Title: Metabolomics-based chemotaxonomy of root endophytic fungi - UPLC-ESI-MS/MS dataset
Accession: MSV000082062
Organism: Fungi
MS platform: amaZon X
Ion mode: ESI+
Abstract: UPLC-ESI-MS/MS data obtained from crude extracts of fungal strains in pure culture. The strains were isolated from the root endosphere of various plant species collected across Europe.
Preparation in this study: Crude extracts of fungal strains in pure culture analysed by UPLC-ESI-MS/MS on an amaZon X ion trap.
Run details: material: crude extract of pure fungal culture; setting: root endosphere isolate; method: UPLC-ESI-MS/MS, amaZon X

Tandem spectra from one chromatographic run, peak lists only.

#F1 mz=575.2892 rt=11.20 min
moz = np.array([296.0112,313.0457,481.0608,482.0918,513.0535,514.0757,515.0980,531.0939,539.0351,540.0341,540.9629,557.0154,557.9757,559.0134])
rel_int = np.array([0.01,0.03,0.06,0.04,0.09,0.03,0.01,0.04,1.00,0.30,0.05,0.44,0.17,0.03])

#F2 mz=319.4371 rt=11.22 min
moz = np.array([132.9903,135.0702,145.1141,175.0530,176.9896,180.9206,189.1466,191.1962,196.0221,214.9590,218.7721,223.0848,250.8966,257.1783,263.1815,271.1157,273.1327,275.0589,278.0220,283.0532,292.0840,300.2118,301.2042,301.8351])
rel_int = np.array([0.16,0.12,0.08,0.13,0.06,0.19,0.11,0.79,0.11,0.12,0.08,0.07,0.13,0.10,0.07,0.14,0.07,0.11,0.10,0.12,0.07,0.13,1.00,0.06])

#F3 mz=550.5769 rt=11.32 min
moz = np.array([171.0910,236.0526,237.0065,238.0499,238.8132,269.0530,294.1183,295.0795,311.2096,335.1154,343.1984,350.1158,379.2918,387.2536,405.2672,406.3654,408.1473,423.3333,438.2092,443.0532,448.2922,449.3175,465.2345,496.2153,504.2995,513.2073,515.2263,516.6785,519.1787,522.4075,528.4684,529.7414,531.1672,532.2385,533.1734,534.2909])
rel_int = np.array([0.02,1.00,0.11,0.11,0.02,0.03,0.15,0.05,0.02,0.02,0.04,0.02,0.02,0.02,0.05,0.02,0.02,0.02,0.02,0.02,0.03,0.05,0.04,0.02,0.09,0.02,0.04,0.03,0.02,0.02,0.02,0.04,0.02,0.08,0.09,0.04])

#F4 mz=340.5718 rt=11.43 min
moz = np.array([105.1000,107.1075,119.1186,121.0999,123.1390,125.1145,133.0995,135.1303,137.0574,147.1191,148.1098,149.0883,151.1750,154.0925,161.1294,163.1706,164.9963,175.2239,177.1965,179.1974,181.1017,184.0893,189.1169,193.1468,196.0832,207.1091,245.2330,246.2348,262.2119,263.2206,264.2400,280.2772,281.2462,298.2459,322.2494,323.2224])
rel_int = np.array([0.08,0.06,0.07,0.09,0.06,0.05,0.17,0.20,0.09,0.14,0.05,0.06,0.14,0.16,0.18,0.08,0.11,0.12,0.07,0.12,0.06,0.06,0.15,0.06,0.05,0.09,0.45,0.13,0.08,0.98,0.21,0.57,0.16,1.00,0.68,0.26])

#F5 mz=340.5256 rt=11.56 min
moz = np.array([109.1504,111.0523,121.1116,125.0734,133.1276,135.1197,136.0843,147.0612,151.0881,153.1018,155.1180,161.1853,163.1996,165.1149,167.1574,175.1747,186.2108,189.0644,193.2263,207.1360,245.2320,263.2105,264.2571,265.3230,275.2409,279.2648,280.2588,281.2476,296.1718,298.2322,299.2809,304.3287,321.2495,322.2227,323.3282,331.3970])
rel_int = np.array([0.04,0.04,0.12,0.05,0.06,0.04,0.03,0.04,0.07,0.05,0.19,0.05,0.07,0.04,0.04,0.07,0.19,0.03,0.04,0.05,0.40,0.27,0.07,0.04,0.03,0.04,0.50,0.08,0.03,1.00,0.13,0.06,0.11,0.38,0.06,0.05])

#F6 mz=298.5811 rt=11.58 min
moz = np.array([109.0092,112.1465,125.1162,147.1156,161.0503,174.9278,186.2154,201.0845,213.1922,225.1324,241.0632,243.1704,243.9907,247.1476,251.0845,251.8842,254.3033,255.0841,261.1233,261.2561,263.0806,277.9913,278.2213,279.1653,280.1385,281.1917,287.2406])
rel_int = np.array([0.06,0.09,0.17,0.08,0.07,0.10,0.06,0.06,0.33,0.07,0.26,0.24,0.12,0.07,0.08,0.06,0.07,0.14,0.33,0.08,0.07,0.08,0.20,1.00,0.16,0.45,0.13])

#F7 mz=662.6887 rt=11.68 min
moz = np.array([197.1747,218.1071,236.0685,322.1664,322.3530,335.2523,336.1364,337.1046,338.1404,354.1961,449.2077,450.1438,452.2719,467.2051,469.3035,481.2029,490.3037,535.1543,543.3625,548.3855,549.2188,550.2520,551.1208,551.2941,552.2684,553.3353,607.3005,614.1754,637.6355,644.1870,644.3354,644.5322,645.0861,645.3132,647.3343,652.1155])
rel_int = np.array([0.02,0.10,0.03,0.01,0.02,0.02,1.00,0.16,0.08,0.05,0.35,0.03,0.01,0.02,0.01,0.03,0.02,0.01,0.10,0.02,0.99,0.20,0.03,0.02,0.02,0.02,0.02,0.01,0.02,0.02,0.02,0.01,0.02,0.02,0.02,0.02])

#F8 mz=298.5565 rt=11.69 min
moz = np.array([120.0213,121.1130,129.0230,131.1457,137.1152,153.0526,172.2095,185.0581,197.0851,199.9595,201.0528,205.1157,223.1111,224.0895,239.1151,244.0524,256.7712,261.2346,268.2720,278.9667,279.2546,280.1809,281.2049,282.8699,289.8348])
rel_int = np.array([0.08,0.25,0.21,0.08,0.21,0.10,0.11,0.20,0.06,0.07,0.28,0.08,0.17,0.18,0.08,0.12,0.21,0.19,0.07,0.18,1.00,0.31,0.33,0.17,0.10])

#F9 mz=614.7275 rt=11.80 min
moz = np.array([303.3039,356.3327,508.2962,542.4294,543.5366,560.4805,561.4537,562.4044,578.4639,579.0263,579.4297,580.4633,596.4337,597.4009,597.9208,598.4233])
rel_int = np.array([0.02,0.04,0.02,0.02,0.02,0.27,0.18,0.05,1.00,0.02,0.43,0.06,0.92,0.25,0.02,0.03])

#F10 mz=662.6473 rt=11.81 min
moz = np.array([236.0840,254.9760,292.0908,293.0391,307.1161,332.1377,336.1690,337.1581,354.1126,407.2202,449.2584,481.1317,495.1562,499.3829,543.3180,544.3517,548.3600,549.2346,550.3276,551.2988,588.2971,589.2747,602.9845,603.3682,607.2194,614.1822,615.3566,617.1443,625.0369,626.2246,627.0306,627.3679,643.1545,643.4289,644.2734,645.2643])
rel_int = np.array([0.18,0.10,0.19,0.17,0.15,0.09,0.60,0.10,0.12,0.08,0.16,0.11,0.12,0.14,1.00,0.26,0.07,0.79,0.16,0.23,0.11,0.07,0.08,0.10,0.12,0.10,0.13,0.09,0.08,0.08,0.08,0.14,0.13,0.11,0.19,0.20])

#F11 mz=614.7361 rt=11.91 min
moz = np.array([243.1262,320.3052,357.2448,377.3657,399.0374,415.2187,416.1440,425.1768,488.1537,497.2607,500.1760,501.3038,508.2421,509.0385,509.3593,539.3882,542.3315,549.8377,553.2915,554.4418,560.4408,561.4503,562.4311,562.5320,567.3682,570.3269,578.4403,579.3854,580.4307,591.5547,594.9908,595.3949,596.4303,597.3706,598.1836,598.3950])
rel_int = np.array([0.02,0.02,0.02,0.02,0.02,0.12,0.02,0.02,0.03,0.02,0.02,0.03,0.03,0.02,0.02,0.03,0.02,0.01,0.03,0.02,0.27,0.21,0.08,0.02,0.02,0.03,0.85,0.36,0.07,0.02,0.02,0.29,1.00,0.42,0.05,0.04])

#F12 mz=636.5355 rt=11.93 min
moz = np.array([250.1144,278.8661,326.1047,331.2029,339.2036,363.1848,396.3071,419.1468,473.2115,477.1503,493.2444,495.3901,495.9418,513.1594,523.2333,533.2062,550.0094,553.2356,556.0846,575.0532,589.1321,590.1250,591.0986,599.0280,601.2913,602.3746,607.2383,614.7726,616.2852,617.0638,617.3126,617.9180,618.3289,619.0873,619.4307,620.3251])
rel_int = np.array([0.29,0.17,0.23,0.19,0.17,0.16,0.16,0.16,0.30,0.16,0.17,0.19,0.16,0.20,0.26,0.17,0.19,0.21,0.17,0.19,0.21,0.17,0.17,0.20,0.27,0.46,0.20,0.16,0.22,0.54,0.75,0.16,1.00,0.48,0.55,0.28])

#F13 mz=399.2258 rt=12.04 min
moz = np.array([147.0359,148.1471,197.1500,211.1469,211.9594,217.2195,239.1348,243.2094,244.0844,267.1515,267.3240,275.2406,287.0403,296.2768,299.0764,306.1156,310.3372,311.2458,313.1481,314.1268,321.3344,338.2696,339.2695,343.1796,351.1938,352.3403,355.3038,361.3376,369.1917,376.9915,378.7069,379.2282,380.1884,381.2961,382.3356,397.2095])
rel_int = np.array([0.18,0.16,0.21,0.23,0.16,0.14,0.14,0.18,0.30,0.14,0.16,0.14,0.41,0.52,0.29,0.17,0.13,0.85,0.17,0.15,0.13,0.15,0.32,0.24,0.16,0.18,0.19,0.57,0.28,0.30,0.32,0.88,0.57,1.00,0.41,0.21])

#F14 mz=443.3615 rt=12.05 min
moz = np.array([167.1153,191.1586,213.1880,217.1580,232.0763,241.1730,249.0425,255.1911,283.1953,285.1888,301.1456,309.2692,311.3693,315.2076,317.9573,323.1586,324.3919,344.1691,350.3232,374.1938,380.3060,381.2081,384.0694,385.2660,389.3845,397.0919,401.0015,402.0765,407.3070,408.2293,413.2302,423.2530,424.2725,425.2604,426.3619,427.4013])
rel_int = np.array([0.10,0.07,0.11,0.09,0.18,0.15,0.07,0.07,0.17,0.08,0.15,0.09,0.08,0.15,0.09,0.07,0.10,0.13,0.07,0.11,0.09,0.07,0.07,0.17,0.08,0.06,0.07,0.13,0.91,0.13,0.09,0.81,0.42,1.00,0.49,0.12])

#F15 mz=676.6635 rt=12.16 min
moz = np.array([218.0571,232.1200,236.0682,250.1594,336.1247,337.1211,338.1824,350.1543,351.1328,354.2010,365.2724,368.1007,419.2777,449.1752,450.3621,462.2421,463.2632,464.2153,467.2973,481.1537,503.2097,537.2371,549.2418,550.0562,550.3610,557.2728,563.2537,564.2323,565.1930,576.3967,577.2611,616.3027,630.5677,654.8342,657.2458,659.2678])
rel_int = np.array([0.08,0.06,0.04,0.02,0.85,0.18,0.02,0.45,0.08,0.10,0.03,0.05,0.02,0.16,0.01,0.01,0.33,0.04,0.02,0.03,0.02,0.02,0.54,0.01,0.05,0.02,1.00,0.27,0.03,0.01,0.01,0.02,0.02,0.01,0.02,0.01])

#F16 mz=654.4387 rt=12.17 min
moz = np.array([196.1049,197.1331,210.1027,211.1358,214.1297,228.0888,249.1154,328.2416,427.2156,427.3962,438.1782,440.9439,441.2327,444.1782,445.2454,459.1720,467.2698,485.0540,485.3730,527.2289,528.3590,538.2913,541.1679,542.2928,543.2977,571.0980,591.2790,606.9724,617.3652,619.2924,626.3078,627.3447,635.3304,635.5198,636.3478,637.3370])
rel_int = np.array([0.86,0.08,1.00,0.15,0.64,0.26,0.06,0.08,0.22,0.06,0.06,0.06,0.51,0.07,0.07,0.32,0.07,0.07,0.06,0.18,0.15,0.06,0.30,0.12,0.06,0.09,0.09,0.08,0.12,0.13,0.22,0.11,0.09,0.10,0.30,0.15])

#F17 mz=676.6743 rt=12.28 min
moz = np.array([218.0782,236.0907,292.1081,336.1192,337.1083,350.1615,351.0933,368.1396,377.1585,381.1000,432.2412,449.2133,450.2084,462.1541,463.2608,481.1765,538.1431,546.3532,549.2086,550.1276,555.3361,556.3287,563.2433,564.2681,587.2662,595.2239,603.2193,630.6293,631.2680,641.3208,642.0767,654.0074,657.0378,658.3339,659.3826,660.3137])
rel_int = np.array([0.13,0.11,0.06,0.85,0.09,0.46,0.06,0.06,0.05,0.06,0.06,0.18,0.07,0.07,0.36,0.36,0.08,0.06,0.37,0.10,0.07,0.06,1.00,0.24,0.05,0.06,0.05,0.06,0.05,0.11,0.09,0.06,0.08,0.17,0.17,0.11])

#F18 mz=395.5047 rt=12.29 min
moz = np.array([157.1064,159.0818,185.2193,211.1138,223.1024,227.2170,229.1600,230.0881,231.1566,237.1383,241.1361,243.1806,251.1488,252.1155,253.2292,265.2028,269.1726,270.1859,271.2374,279.1859,283.0929,284.2585,293.1832,294.2353,297.2142,299.3094,307.1975,308.1750,311.1981,312.2164,325.2425,326.3406,335.1945,338.4158,377.2900,378.2842])
rel_int = np.array([0.05,0.03,0.05,0.08,0.06,0.05,0.03,0.03,0.04,0.06,0.12,0.04,0.24,0.04,0.08,0.07,0.35,0.07,0.14,0.04,0.03,0.04,0.40,0.05,0.11,0.04,0.24,0.07,1.00,0.22,0.17,0.03,0.10,0.03,0.87,0.41])

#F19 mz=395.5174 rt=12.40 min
moz = np.array([157.0053,183.1445,199.1410,201.0910,215.0596,227.1583,228.2411,237.1250,241.2286,251.1359,252.1048,253.1714,265.2200,269.1444,270.1435,271.2068,279.1182,283.2103,293.2053,294.0822,299.1941,307.2191,308.2296,310.2515,311.2020,323.6791,324.1298,325.1959,335.2532,337.0296,337.3010,349.2567,376.2137,376.8893,377.2444,378.2881])
rel_int = np.array([0.04,0.03,0.04,0.06,0.04,0.04,0.08,0.10,0.04,0.19,0.03,0.05,0.05,0.31,0.04,0.13,0.06,0.05,0.25,0.04,0.04,0.14,0.05,0.09,0.69,0.04,0.06,0.13,0.06,0.05,0.07,0.13,0.11,0.05,1.00,0.13])

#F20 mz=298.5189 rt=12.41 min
moz = np.array([121.1206,124.9329,129.1126,145.8968,156.9283,169.0703,171.0842,172.0844,175.1345,183.1769,185.1469,186.0846,187.1468,195.0231,205.0220,207.0843,210.8653,213.1963,215.1462,226.0919,239.2390,240.2093,253.1473,269.1156,270.3105,276.2416,279.1255,280.1779,281.1426,284.9911])
rel_int = np.array([0.32,0.29,0.53,0.16,0.43,0.46,0.15,0.34,0.48,0.52,0.29,0.15,0.33,0.37,0.15,0.18,0.18,0.43,0.20,0.19,0.49,0.45,0.47,0.18,0.31,0.29,1.00,0.75,0.42,0.19])

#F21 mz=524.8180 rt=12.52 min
moz = np.array([239.1666,240.1145,241.1398,312.8359,313.2437,314.2863,315.3646,327.1877,331.2176,332.2014,332.7095,357.6732,358.2009,359.1903,359.6946,360.1728,360.6574,361.2122,361.4391,387.1805,388.0035,405.1967,407.1478,407.4152,411.0219,445.1836,449.3670,461.1161,463.1631,476.9667,477.1681,479.1734,480.2048,481.2061,483.2411,508.1157])
rel_int = np.array([0.01,0.02,0.06,0.02,0.87,0.14,0.03,0.02,0.06,0.05,0.02,0.05,0.09,1.00,0.25,0.32,0.14,0.07,0.04,0.02,0.02,0.05,0.01,0.01,0.02,0.01,0.01,0.03,0.03,0.02,0.01,0.13,0.03,0.10,0.02,0.01])

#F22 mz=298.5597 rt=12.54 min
moz = np.array([114.0842,129.0531,146.1418,149.1156,152.0406,157.1153,159.0529,173.0590,177.1469,179.1156,180.9905,183.1077,186.2388,190.1468,196.9279,199.0580,201.1461,202.9591,224.1232,227.1150,229.2092,233.1472,235.0201,236.9611,243.1629,244.1759,245.0227,261.0838,266.8029,269.3034,279.1685,280.1210,280.3422,281.2680])
rel_int = np.array([0.14,0.64,0.13,0.71,0.43,0.25,0.19,0.29,0.24,0.26,0.40,0.65,0.13,0.33,0.36,0.27,0.13,0.18,0.77,0.31,0.22,0.98,0.19,0.63,0.47,0.21,0.23,0.29,0.16,0.41,1.00,0.65,0.26,0.60])

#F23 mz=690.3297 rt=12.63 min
moz = np.array([210.1188,218.0200,232.0891,233.0808,236.1760,250.0924,260.2720,336.1324,337.1216,338.1978,350.1716,351.1552,352.1409,354.2361,368.1678,369.0962,369.3142,463.2180,464.2077,477.2399,478.2205,481.1780,482.2362,503.9696,549.4604,563.2761,564.2574,571.4399,572.3069,577.2755,578.2970,579.1769,646.2751,671.3826,672.4285,673.3337])
rel_int = np.array([0.02,0.06,0.22,0.03,0.04,0.06,0.02,0.40,0.07,0.03,1.00,0.16,0.02,0.06,0.08,0.02,0.02,0.23,0.06,0.13,0.05,0.02,0.02,0.02,0.04,0.87,0.14,0.05,0.03,0.42,0.10,0.02,0.02,0.03,0.02,0.03])

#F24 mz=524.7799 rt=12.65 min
moz = np.array([169.1826,176.9388,221.0837,238.9811,251.0590,313.2075,327.1703,339.1622,359.2078,360.1917,378.2289,385.1573,395.1569,396.3244,397.0567,397.2895,398.3347,405.2367,407.2622,412.0380,461.0859,477.3258,478.1696,479.3340,480.0018,480.3242,483.0174,483.3499,488.2635,505.2790,506.3022,507.1174,507.4087,508.3528,509.3364,515.1967])
rel_int = np.array([0.14,0.14,0.15,0.13,0.12,0.25,0.82,0.14,0.60,0.15,0.20,0.25,0.19,0.13,0.20,0.13,0.13,0.15,0.20,0.14,0.12,0.26,0.12,1.00,0.13,0.17,0.18,0.14,0.18,0.63,0.26,0.27,0.17,0.42,0.59,0.15])

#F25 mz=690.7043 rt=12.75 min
moz = np.array([232.0849,289.1782,336.1437,337.1987,338.1626,350.1591,351.1550,368.1341,379.1044,407.1815,410.2287,451.3112,463.2401,477.3317,489.0642,549.4269,550.3840,563.2494,564.1902,571.3676,572.3029,577.2518,578.2404,616.3248,624.2275,631.2687,644.2205,646.4559,653.3815,655.3351,656.4026,671.2573,672.4077,673.0716,673.3229,674.1803])
rel_int = np.array([0.14,0.09,0.46,0.17,0.12,1.00,0.12,0.23,0.13,0.14,0.11,0.17,0.28,0.21,0.11,0.56,0.16,0.96,0.22,0.50,0.10,0.57,0.17,0.11,0.10,0.10,0.14,0.12,0.13,0.10,0.09,0.19,0.19,0.84,0.13,0.26])

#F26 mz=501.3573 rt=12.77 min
moz = np.array([212.1805,223.0904,224.0423,244.1800,282.3438,300.3264,305.0964,313.1767,315.1710,317.2092,326.3149,335.1664,337.1813,344.3160,411.2199,415.3053,417.1489,419.2346,420.0353,441.1149,443.2327,450.4990,455.2626,456.3445,457.2958,459.1655,463.3506,465.3232,468.4454,469.4162,474.2617,481.2679,482.3388,483.3180,484.3286,485.2705])
rel_int = np.array([0.15,0.12,0.05,0.08,0.05,0.08,0.04,0.04,0.05,0.05,0.04,0.04,0.06,0.05,0.04,0.04,0.04,0.04,0.04,0.05,0.07,0.04,0.07,0.11,0.09,0.04,0.05,0.04,0.49,0.12,0.04,0.11,1.00,0.37,0.17,0.10])

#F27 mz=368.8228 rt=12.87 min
moz = np.array([119.1028,172.1468,185.1219,187.0154,197.1470,213.1442,238.9911,241.1158,251.2092,255.2406,255.9275,256.7325,258.9635,265.1157,271.1152,279.0527,296.3344,297.2719,311.2111,312.2094,321.1783,324.2064,326.1813,332.2410,334.1774,336.2717,344.9290,345.9475,349.1534,349.3312,349.7731,350.1077,350.8694,351.1192,351.3095,352.2093])
rel_int = np.array([0.28,0.40,0.35,0.47,0.20,0.39,0.15,0.26,0.12,0.24,0.12,0.17,0.32,0.20,0.18,0.26,0.50,0.15,0.60,0.29,0.44,1.00,0.24,0.17,0.12,0.35,0.48,0.51,0.18,0.19,0.19,0.38,0.20,0.46,0.18,0.30])

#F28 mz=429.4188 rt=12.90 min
moz = np.array([147.0792,218.2013,219.1920,233.1711,243.1310,245.1798,247.1875,257.1512,259.1119,269.1345,283.2622,285.1811,287.2396,301.2151,303.2384,309.2943,310.3531,311.2839,312.1324,315.1057,317.1315,327.1562,328.1889,358.8388,364.3369,365.2002,381.3095,383.2647,387.1171,391.3028,393.2245,409.2714,410.3048,411.3084,412.2958,427.3725])
rel_int = np.array([0.10,0.16,0.12,0.05,0.06,0.06,0.10,0.05,0.06,0.05,0.07,0.14,0.08,0.16,0.05,0.22,0.08,0.60,0.05,0.09,0.07,0.05,0.05,0.06,0.08,0.05,0.06,0.21,0.05,0.10,0.19,1.00,0.58,0.62,0.19,0.89])

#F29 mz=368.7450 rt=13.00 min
moz = np.array([111.0433,127.1156,139.9591,160.8655,166.1600,185.0681,199.9903,251.1605,263.0844,270.2093,271.2124,296.8971,311.2092,317.2731,321.9904,324.2647,326.0906,331.4062,332.1462,332.4027,333.1814,333.4041,341.7162,345.7834,347.0617,349.1393,350.2742,351.1828,358.0826,365.1102])
rel_int = np.array([0.22,0.07,0.10,0.07,0.08,0.12,0.10,0.18,0.10,0.10,0.15,0.11,0.14,0.11,0.08,1.00,0.20,0.11,0.08,0.10,0.10,0.07,0.16,0.11,0.12,0.45,0.54,0.24,0.15,0.11])

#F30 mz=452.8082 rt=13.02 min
moz = np.array([184.2091,213.0714,225.0597,239.0014,271.1195,281.1488,283.1343,295.1308,309.1597,310.3270,311.1305,313.3547,323.0982,325.1579,337.1466,339.1659,383.1318,410.2297,410.7118,411.2142,413.2022,430.6625,431.4355,431.7355,432.2108,432.9660,433.1557,433.4010,433.7215,434.2194,434.7260,434.9534,435.2820,436.1766,450.4290,450.9172])
rel_int = np.array([0.10,0.05,0.05,0.06,0.05,0.10,0.07,0.32,0.99,0.18,0.13,0.36,0.11,0.95,0.06,0.09,0.05,0.18,0.10,1.00,0.93,0.07,0.31,0.06,0.33,0.19,0.11,0.15,0.09,0.21,0.08,0.06,0.17,0.08,0.08,0.07])

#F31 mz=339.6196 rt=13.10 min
moz = np.array([109.1255,111.1165,121.0666,135.0875,137.1650,141.0545,149.0850,153.1442,157.0543,163.1433,171.0928,177.0816,181.1769,185.1435,191.1959,195.1518,199.1413,209.1633,213.1621,214.1253,219.1758,223.1620,227.1894,233.2045,237.2169,241.2021,251.1060,255.2454,265.1904,269.0888,283.2734,303.2841,304.3330,321.2968,321.9796,322.2682])
rel_int = np.array([0.03,0.02,0.04,0.02,0.02,0.02,0.04,0.02,0.03,0.03,0.03,0.03,0.03,0.05,0.03,0.06,0.06,0.02,0.06,0.02,0.03,0.05,0.13,0.02,0.02,0.09,0.03,0.10,0.02,0.06,0.02,0.34,0.10,1.00,0.03,0.17])

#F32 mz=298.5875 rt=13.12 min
moz = np.array([111.1165,117.1154,135.0497,137.1154,143.0455,145.0529,147.1780,159.0846,160.9593,170.9550,174.9594,175.1938,184.8968,185.0895,187.0534,191.1467,194.0529,199.0060,200.0530,203.0843,211.1330,213.0435,215.1461,227.2369,227.8690,229.0546,238.8344,239.2724,241.2044,247.0217,257.2092,269.2324,279.1505,279.3485,280.1501,281.1234])
rel_int = np.array([0.17,0.19,0.24,0.15,0.17,0.21,0.14,0.20,0.39,0.19,0.21,0.21,0.24,0.21,0.39,0.19,0.22,0.19,0.15,0.18,0.43,1.00,0.34,0.35,0.23,0.13,0.18,0.27,0.44,0.19,0.25,0.29,0.51,0.35,0.34,0.39])

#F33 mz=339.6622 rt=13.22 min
moz = np.array([121.0466,135.0506,139.0744,153.8969,154.8064,155.0809,163.1296,171.1361,175.1781,181.1975,185.1155,191.0023,195.2298,199.0049,200.1783,209.1889,213.1117,219.2178,223.1494,227.1599,241.1872,247.1384,251.1679,255.2314,268.0334,269.1114,302.6855,303.2474,307.2228,308.2241,321.2805,322.3181,332.0219])
rel_int = np.array([0.05,0.07,0.04,0.03,0.03,0.10,0.05,0.03,0.05,0.03,0.05,0.05,0.03,0.03,0.06,0.06,0.07,0.04,0.05,0.08,0.09,0.05,0.03,0.04,0.07,0.12,0.07,0.33,0.10,0.03,1.00,0.05,0.06])

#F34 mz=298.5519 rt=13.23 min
moz = np.array([125.1206,134.1781,141.0532,143.0315,157.0217,169.0090,169.2142,170.9866,172.0531,173.0497,175.1646,183.1467,185.1157,187.0215,188.1151,196.9905,199.0531,213.1427,224.1782,225.1168,227.2257,239.1468,240.1781,241.1603,242.1766,255.1415,256.2903,256.9781,269.3343,270.2720,279.2503,280.1082,281.0458,288.9593])
rel_int = np.array([0.27,0.12,0.15,0.18,0.22,0.13,0.09,0.22,0.11,0.13,0.11,0.17,0.11,0.14,0.16,0.11,0.20,0.33,0.19,0.17,0.22,0.08,0.14,0.13,0.40,0.21,0.15,0.11,0.11,0.08,1.00,0.09,0.08,0.13])

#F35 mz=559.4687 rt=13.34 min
moz = np.array([195.0649,205.1009,237.0265,239.0464,265.0472,307.3492,351.3555,376.3441,385.8697,391.2766,393.1762,433.3039,435.2912,439.3362,439.9269,440.3237,441.3051,455.3281,456.2397,456.6803,471.3023,479.3380,480.3065,481.2567,485.1382,490.8971,502.3669,513.2719,517.1608,520.8656,523.2313,529.2463,539.7731,541.3287,542.3265,542.5212])
rel_int = np.array([0.01,0.02,0.01,0.02,0.02,0.02,0.01,0.01,0.01,0.03,0.01,0.01,0.01,1.00,0.02,0.18,0.03,0.05,0.02,0.01,0.02,0.25,0.04,0.02,0.02,0.01,0.01,0.02,0.02,0.01,0.02,0.02,0.01,0.04,0.02,0.01])

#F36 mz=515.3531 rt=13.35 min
moz = np.array([228.1933,241.2344,256.3007,257.2407,258.1155,283.2037,284.2516,312.2568,313.2787,315.1008,337.3930,347.1932,359.0953,373.0997,395.2717,396.2828,397.2294,399.2865,403.3617,404.1156,405.2572,435.2022,435.4662,436.3726,443.2668,455.2242,461.1784,469.2710,471.1367,476.7718,479.3683,481.2955,495.4158,496.4116,497.2594,507.2419])
rel_int = np.array([0.10,0.14,0.25,0.51,0.06,0.23,0.48,0.09,0.08,0.06,0.07,0.07,0.06,0.07,1.00,0.25,0.08,0.09,0.09,0.06,0.09,0.37,0.06,0.18,0.09,0.08,0.07,0.11,0.10,0.08,0.08,0.06,0.11,0.23,0.19,0.09])

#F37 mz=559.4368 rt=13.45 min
moz = np.array([319.1397,341.2543,375.2417,405.2194,407.1151,415.3473,423.0565,439.3279,440.3171,441.3605,445.1308,461.1143,467.2543,477.2358,479.3120,497.4129,499.2953,513.2781,517.0933,518.1094,520.5268,523.3215,524.1655,535.5048,536.3655,536.9526,538.1631,539.2381,539.5704,539.8824,540.3260,541.2311,542.2637,543.3345,552.1493,557.4842])
rel_int = np.array([0.20,0.16,0.26,0.24,0.14,0.12,0.14,1.00,0.17,0.22,0.14,0.14,0.14,0.19,0.32,0.17,0.17,0.20,0.49,0.31,0.13,0.50,0.13,0.19,0.19,0.24,0.14,0.58,0.14,0.13,0.85,0.53,0.22,0.33,0.17,0.14])

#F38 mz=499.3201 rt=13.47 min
moz = np.array([227.1070,242.2257,243.2308,300.2246,305.1260,313.1137,317.2385,319.2454,327.0526,339.2515,355.2061,365.2330,387.1516,399.1647,419.2128,421.1633,423.2614,425.2853,439.2755,443.2310,453.2973,454.1933,455.1922,457.1652,461.3036,462.2786,465.2121,479.3148,480.3012,480.5130,481.2330,481.3781,482.3155,483.1553,489.3380,497.4372])
rel_int = np.array([0.12,0.50,0.14,0.16,0.21,0.12,0.51,0.28,0.15,0.14,0.14,0.12,0.30,0.14,0.32,0.13,0.12,0.27,0.18,0.15,0.23,0.12,0.25,0.31,1.00,0.19,0.17,0.44,0.32,0.14,0.62,0.18,0.37,0.14,0.13,0.27])

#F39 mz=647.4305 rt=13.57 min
moz = np.array([235.0295,265.0388,291.0029,313.1998,329.1268,335.2551,347.1357,367.2625,385.1660,394.0859,441.2419,442.3819,479.1339,527.3651,528.3489,529.3965,535.2466,536.3015,543.2730,557.3340,567.3092,568.3685,585.2820,591.3359,592.3655,599.4227,601.3641,609.3499,610.2604,611.3966,613.2657,627.3629,628.3380,629.3607,630.2754,645.4213])
rel_int = np.array([0.06,0.03,0.05,0.03,0.09,0.03,0.06,0.02,0.14,0.03,0.35,0.07,0.02,1.00,0.26,0.05,0.06,0.03,0.03,0.03,0.16,0.03,0.03,0.25,0.10,0.03,0.04,0.08,0.02,0.08,0.03,0.02,0.04,0.11,0.04,0.08])

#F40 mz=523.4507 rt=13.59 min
moz = np.array([211.0711,270.2406,285.1194,295.0807,299.0685,319.1829,321.2106,329.2023,337.0871,339.1739,341.1519,344.0873,351.1654,363.2086,375.2808,377.2457,382.2393,390.0079,407.2420,411.3208,419.2359,424.1522,435.2497,463.2078,463.3523,467.2187,477.3277,478.3088,479.3245,503.3379,504.3387,505.0848,505.3907,506.3712,506.7990,507.2908])
rel_int = np.array([0.15,0.14,0.14,0.20,0.17,0.18,0.20,0.16,0.15,0.37,0.18,0.15,0.15,0.15,0.17,0.21,0.18,0.18,0.15,0.30,0.16,0.18,0.19,1.00,0.15,0.20,0.57,0.26,0.27,0.33,0.43,0.30,0.57,0.26,0.15,0.71])
